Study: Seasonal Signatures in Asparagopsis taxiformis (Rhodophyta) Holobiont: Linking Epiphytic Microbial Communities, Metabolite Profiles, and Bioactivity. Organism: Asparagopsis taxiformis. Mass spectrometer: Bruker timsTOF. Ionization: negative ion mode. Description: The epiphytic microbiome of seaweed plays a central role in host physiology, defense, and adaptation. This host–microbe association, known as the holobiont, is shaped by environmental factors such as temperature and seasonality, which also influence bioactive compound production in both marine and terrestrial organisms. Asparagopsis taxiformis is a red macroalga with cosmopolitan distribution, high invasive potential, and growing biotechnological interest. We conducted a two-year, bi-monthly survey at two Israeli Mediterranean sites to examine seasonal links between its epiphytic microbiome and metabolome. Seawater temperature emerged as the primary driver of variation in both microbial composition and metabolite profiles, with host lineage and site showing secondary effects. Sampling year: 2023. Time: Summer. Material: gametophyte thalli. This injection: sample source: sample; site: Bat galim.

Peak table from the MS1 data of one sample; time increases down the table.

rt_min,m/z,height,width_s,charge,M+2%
5.52,528.663,8.2e3,7,-,-
5.52,530.661,7.0e3,7,-,-
5.57,257.943,2.0e4,8,-,-
5.57,498.687,1.7e4,8,-,-
5.57,452.663,8.1e3,8,-,-
5.60,500.685,2.5e4,8,1,62
5.60,671.504,1.8e4,10,-,-
5.60,669.507,1.4e4,8,-,-
5.60,673.503,1.1e4,8,-,-
5.60,442.679,6.2e3,8,-,-
5.62,498.649,1.3e4,8,-,-
5.62,496.651,8.7e3,6,-,-
5.65,416.681,2.2e4,33,-,-
5.65,414.683,6.3e3,12,-,-
5.68,400.668,1.5e5,9,1,62
5.68,398.670,9.8e4,9,1,-
5.68,500.603,4.0e4,9,-,-
5.68,498.605,3.9e4,9,-,-
5.68,418.679,3.6e4,23,1,70
5.68,540.680,3.2e4,9,1,72
5.68,396.672,2.6e4,9,-,-
5.68,538.682,2.4e4,9,-,-
5.68,404.664,2.1e4,9,-,-
5.68,502.601,1.9e4,9,-,-
5.68,886.350,1.7e4,9,-,-
5.68,884.353,1.6e4,10,-,-
5.68,500.643,1.5e4,14,1,58
5.68,882.355,1.0e4,9,-,-
5.68,418.715,9.5e3,9,-,-
5.68,888.349,9.3e3,10,-,-
5.68,336.855,7.2e3,9,-,-
5.68,838.364,6.1e3,7,-,-
5.71,532.572,4.8e4,9,-,-
5.71,528.576,2.5e4,9,-,-
5.71,534.570,2.4e4,9,-,-
5.71,404.704,9.0e3,11,-,-
5.71,420.714,8.3e3,9,-,-
5.71,416.717,7.3e3,9,-,-
5.71,536.684,6.3e3,9,-,-
5.75,530.574,4.9e4,9,-,-
5.75,664.495,2.2e4,15,1,83
5.75,662.496,1.9e4,9,-,-
5.75,402.706,1.2e4,9,-,-
5.75,668.492,7.9e3,16,-,-
5.75,660.498,7.0e3,9,-,-
5.78,540.581,1.0e5,9,1,66
5.78,538.583,7.3e4,9,1,-
5.78,536.584,1.9e4,9,-,-
5.78,524.634,1.7e4,7,-,-
5.78,522.636,1.1e4,9,-,-
5.78,526.632,1.1e4,7,-,-
5.81,388.749,8.7e3,7,-,-
5.81,545.725,8.6e3,7,-,-
5.81,390.747,7.8e3,9,-,-
5.84,126.905,3.9e6,10,-,-
5.84,446.656,7.8e5,8,1,103
5.84,444.658,2.7e5,8,1,-
5.84,450.652,2.5e5,8,1,-
5.84,546.591,1.4e5,12,1,63
5.84,544.593,9.0e4,12,1,-
5.84,592.580,7.2e4,10,1,95
5.84,464.667,7.1e4,19,1,97
5.84,932.338,4.9e4,10,1,71
5.84,930.341,3.6e4,10,1,-
5.84,216.833,3.5e4,10,-,-
5.84,462.669,2.5e4,19,-,-
5.84,590.582,2.3e4,12,-,-
5.84,468.663,2.3e4,21,-,-
5.84,596.575,2.2e4,12,-,-
5.84,550.587,2.1e4,10,-,-
5.84,214.835,1.9e4,10,-,-
5.84,494.643,1.6e4,8,-,-
5.84,422.675,1.5e4,18,-,-
5.84,928.342,1.5e4,10,-,-
5.84,218.831,1.5e4,15,-,-
5.84,936.335,1.3e4,10,-,-
5.84,112.986,1.1e4,24,-,-
5.84,244.828,9.4e3,14,-,-
5.84,492.645,7.3e3,8,-,-
5.84,684.506,6.8e3,10,-,-
5.84,682.508,6.6e3,10,-,-
5.84,914.328,6.5e3,8,-,-
5.84,896.318,6.1e3,8,-,-
5.87,380.715,9.2e3,17,-,-
5.87,312.823,6.0e3,29,-,-
5.90,471.651,1.1e4,8,-,-
5.90,473.649,7.7e3,8,-,-
5.90,469.653,7.3e3,8,1,-
5.92,500.684,1.5e4,7,-,-
5.92,498.686,1.1e4,7,-,-
5.92,502.682,1.1e4,7,-,-
5.92,340.849,8.7e3,8,-,-
5.96,276.937,1.6e4,7,-,-
5.96,290.953,8.3e3,7,-,-
6.00,442.678,1.1e4,7,-,-
6.00,440.681,7.8e3,7,-,-
6.02,666.508,7.0e3,5,-,-
6.04,360.755,6.8e4,10,1,98
6.04,358.757,2.3e4,8,1,-
6.04,364.751,2.2e4,10,1,-
6.04,518.656,7.2e3,6,-,-
6.06,516.658,1.0e4,6,-,-
6.06,202.918,8.8e3,9,-,-
6.06,200.920,8.6e3,9,-,-
6.06,528.553,8.2e3,14,-,-
6.06,526.556,7.5e3,13,-,-
6.06,514.661,7.4e3,7,-,-
6.08,574.542,1.1e4,6,-,-
6.08,576.540,8.8e3,6,-,-
6.08,476.871,8.3e3,6,-,-
6.08,572.543,6.6e3,6,-,-
6.08,368.719,6.6e3,7,-,-
6.08,171.139,6.3e3,7,-,-
6.08,366.721,6.0e3,7,-,-
6.10,646.487,9.4e3,5,-,-
6.10,350.974,8.5e3,6,-,-
6.10,277.145,8.2e3,6,-,-
6.10,648.484,8.0e3,6,-,-
6.12,250.754,6.7e3,13,-,-
6.14,412.668,2.2e4,8,-,-
6.14,414.666,1.6e4,6,-,-
6.14,410.670,1.5e4,8,-,-
6.19,694.504,1.3e4,7,-,-
6.19,696.502,1.2e4,7,-,-
6.19,206.930,9.3e3,10,-,-
6.19,698.499,8.9e3,7,-,-
6.19,208.928,8.4e3,7,-,-
6.19,692.507,8.0e3,7,-,-
6.21,572.503,8.0e4,10,1,74
6.21,570.505,6.2e4,10,1,-
6.21,460.672,5.1e4,7,1,70
6.21,458.674,3.6e4,7,-,-
6.21,318.744,2.8e4,7,-,-
6.21,320.742,2.3e4,7,-,-
6.21,576.499,2.3e4,10,-,-
6.21,568.507,2.3e4,10,-,-
6.21,316.746,9.7e3,7,-,-
6.21,456.676,8.6e3,8,-,-
6.21,322.740,8.2e3,7,-,-
6.21,316.832,7.6e3,7,-,-
6.23,618.492,1.2e4,10,-,-
6.23,620.489,1.1e4,11,-,-
6.23,616.494,6.1e3,11,-,-
6.28,153.129,4.4e4,6,1,-
6.28,197.119,2.5e4,7,1,-
6.28,326.907,1.9e4,11,1,46
6.28,235.122,1.6e4,7,-,-
6.28,179.108,1.2e4,6,-,-
6.28,324.909,1.1e4,9,-,-
6.28,221.155,1.0e4,7,-,-
6.37,776.409,6.1e4,6,1,98
6.37,774.411,3.8e4,6,1,-
6.37,780.406,3.5e4,6,1,35
6.37,666.509,2.0e4,6,-,-
6.37,668.507,1.5e4,6,-,-
6.37,772.413,1.3e4,6,-,-
6.37,712.497,7.0e3,8,-,-
6.39,664.510,1.5e4,6,-,-
6.39,578.550,9.9e3,8,-,-
6.39,576.552,8.6e3,8,-,-
6.39,496.626,7.6e3,6,-,-
6.39,580.548,7.5e3,8,-,-
6.39,498.624,7.1e3,8,-,-
6.39,662.513,6.4e3,6,-,-
6.39,670.504,6.1e3,6,-,-
6.42,294.763,2.2e4,46,-,-
6.44,280.828,4.4e4,8,1,51
6.44,278.831,2.4e4,8,-,-
6.44,440.663,2.3e4,6,-,-
6.44,442.661,1.5e4,8,-,-
6.44,438.665,1.4e4,8,-,-
6.44,522.587,7.2e3,6,-,-
6.44,520.590,7.1e3,8,-,-
6.44,360.737,5.9e3,6,-,-
6.47,416.664,1.2e4,52,-,-
6.49,808.435,1.3e4,6,-,-
6.49,810.432,1.3e4,6,-,-
6.49,806.437,8.7e3,6,-,-
6.49,812.431,7.8e3,6,-,-
6.49,296.761,7.2e3,46,-,-
6.51,704.424,2.8e4,6,1,104
6.51,702.426,1.9e4,6,-,-
6.51,708.420,1.6e4,6,-,-
6.51,700.428,6.4e3,6,-,-
6.55,292.765,2.2e4,48,-,-
6.55,290.767,8.2e3,43,-,-
6.55,416.849,6.6e3,6,-,-
6.57,354.865,8.4e3,6,-,-
6.61,418.661,3.0e4,54,-,-
6.61,124.924,2.4e4,10,-,-
6.61,140.938,2.2e4,5,-,-
6.61,126.922,2.2e4,10,-,-
6.61,138.940,2.1e4,8,-,-
6.61,446.710,8.1e3,5,-,-
6.61,386.689,7.6e3,6,-,-
6.61,432.694,7.2e3,7,-,-
6.61,448.708,6.0e3,5,-,-
6.63,420.659,2.9e4,54,1,-
6.66,445.187,5.3e4,7,1,-
6.66,274.821,1.6e4,20,-,-
